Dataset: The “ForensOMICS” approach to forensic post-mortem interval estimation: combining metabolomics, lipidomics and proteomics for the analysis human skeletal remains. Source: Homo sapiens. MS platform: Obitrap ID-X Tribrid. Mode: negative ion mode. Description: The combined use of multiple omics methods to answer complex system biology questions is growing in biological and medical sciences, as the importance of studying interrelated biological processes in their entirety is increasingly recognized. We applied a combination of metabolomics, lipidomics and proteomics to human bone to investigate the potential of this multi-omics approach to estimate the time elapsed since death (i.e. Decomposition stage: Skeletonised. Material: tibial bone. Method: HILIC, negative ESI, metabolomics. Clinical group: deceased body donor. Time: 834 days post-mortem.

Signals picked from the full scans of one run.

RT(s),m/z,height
579,1053.619,4.2e4
579,856.630,3.3e4
579,876.678,3.1e4
580,799.663,9.1e4
580,1057.632,9.0e4
580,872.731,8.3e4
580,810.640,7.4e4
580,809.624,3.5e4
580,696.647,3.0e4
580,979.769,2.9e4
580,713.413,7.2e4
580,1131.635,6.0e4
580,746.589,5.6e4
580,793.653,3.7e4
580,864.701,3.7e4
582,771.635,1.0e5
582,729.544,9.2e4
582,989.789,3.3e4
582,839.619,2.9e4
582,717.566,2.8e4
583,884.599,2.9e4
583,842.564,2.9e4
583,826.635,1.5e5
583,775.638,8.7e4
583,872.625,4.9e4
583,605.585,4.8e4
583,787.621,3.5e4
584,761.574,5.4e4
585,933.737,3.5e4
585,576.512,3.4e4
585,605.333,3.3e4
586,579.569,3.3e4
586,395.906,2.9e4
586,739.575,6.1e4
587,354.278,4.2e4
587,744.625,1.3e5
587,693.537,1.1e5
587,409.289,3.5e4
587,798.424,3.1e4
587,902.574,3.0e4
587,556.876,2.8e4
588,952.754,1.0e5
588,759.521,1.0e5
588,830.535,5.6e4
588,747.427,3.1e4
588,607.324,2.9e4
589,724.643,5.7e4
589,714.615,3.4e4
589,846.655,1.5e5
589,924.671,9.3e4
590,873.702,8.9e4
590,715.618,3.0e4
590,688.599,1.3e5
590,676.622,9.6e4
590,654.602,5.5e4
590,763.679,3.1e4
591,726.538,1.2e5
591,786.625,1.1e5
591,861.702,1.0e5
591,828.590,9.6e4
591,758.594,9.4e4
591,705.595,7.9e4
591,693.691,4.0e4
591,736.643,2.8e4
591,687.491,5.0e4
591,697.799,4.4e4
591,804.598,4.3e4
591,688.480,3.3e4
592,750.575,8.5e4
592,822.573,8.4e4
592,818.561,3.5e4
592,744.582,3.0e4
592,1103.875,2.9e4
593,742.653,1.4e5
593,646.610,1.3e5
593,946.645,3.2e4
594,650.607,1.4e5
594,864.612,1.2e5
594,640.579,3.5e4
594,694.538,3.2e4
594,740.638,3.0e4
594,696.612,1.2e5
594,767.648,8.4e4
594,858.594,7.3e4
594,778.587,5.7e4
594,786.595,5.2e4
594,832.665,4.6e4
594,679.579,4.3e4
594,576.512,4.1e4
594,932.603,4.0e4
595,705.612,1.4e5
595,620.594,9.4e4
595,700.522,9.3e4
595,756.462,9.2e4
595,733.581,8.5e4
595,802.579,8.1e4
595,732.578,7.9e4
595,841.564,6.8e4
595,664.587,4.3e4
595,714.415,4.2e4
595,762.558,3.8e4
595,774.627,3.4e4
596,708.605,6.5e4
596,1089.758,4.9e4
596,792.545,3.9e4
596,914.780,3.5e4
596,1011.746,3.2e4
596,724.559,5.0e4
597,873.702,8.5e4
597,1002.650,4.1e4
599,755.460,1.5e5
599,811.675,1.4e5
599,902.621,1.4e5
599,976.624,1.1e5
599,898.609,6.7e4
599,643.549,6.6e4
599,1044.611,6.0e4
599,1038.594,5.6e4
599,866.671,4.5e4
599,785.643,4.3e4
599,981.676,3.4e4
599,924.608,3.2e4
599,773.375,3.2e4
599,915.604,2.9e4
599,769.653,1.1e5
599,970.607,9.5e4
599,759.621,5.8e4
599,809.586,2.9e4
600,930.612,5.1e4
600,966.595,3.9e4
601,824.617,4.8e4
601,611.381,3.0e4
601,718.636,3.8e4
602,683.504,5.1e4
602,820.607,3.4e4
603,877.550,1.1e5
603,723.623,7.6e4
603,768.669,5.8e4
603,466.300,3.3e4
603,923.708,3.0e4
604,686.604,1.1e5
604,758.640,4.2e4
604,720.568,3.3e4
604,763.458,2.8e4
605,757.675,4.5e4
606,738.659,1.2e5
606,728.631,9.1e4
606,736.604,6.0e4
606,555.476,5.9e4
606,782.593,5.2e4
607,770.601,4.8e4
607,746.563,3.9e4
608,666.636,5.8e4
608,848.617,5.7e4
608,726.621,3.2e4
609,751.654,7.3e4
609,842.601,4.5e4
609,800.590,3.1e4
609,866.653,9.7e4
609,857.629,4.6e4
609,856.627,4.0e4
609,748.562,3.8e4
610,759.644,4.8e4
610,778.616,4.6e4
610,830.610,3.9e4
610,754.653,3.4e4
610,850.665,1.0e5
610,727.619,7.4e4
611,810.640,6.6e4
611,714.537,6.2e4
611,664.622,4.0e4
611,719.628,8.0e4
612,634.610,3.3e4
612,716.536,6.0e4
612,914.602,5.6e4
612,774.624,4.7e4
612,746.595,3.2e4
612,922.595,3.2e4
613,816.668,3.4e4
613,848.809,3.0e4
613,498.913,2.9e4
614,887.718,5.9e4
614,421.278,3.6e4
614,793.605,2.9e4
614,879.552,5.5e4
614,846.633,3.8e4
614,915.604,2.9e4
614,489.284,2.9e4
615,854.666,1.7e5
615,900.656,3.2e4
615,1034.677,3.1e4
616,740.674,1.5e5
616,803.670,8.6e4
616,882.755,7.6e4
616,922.655,3.5e4
616,747.427,3.1e4
616,683.631,9.8e4
617,672.603,1.2e5
618,911.677,7.7e4
618,782.685,8.8e4
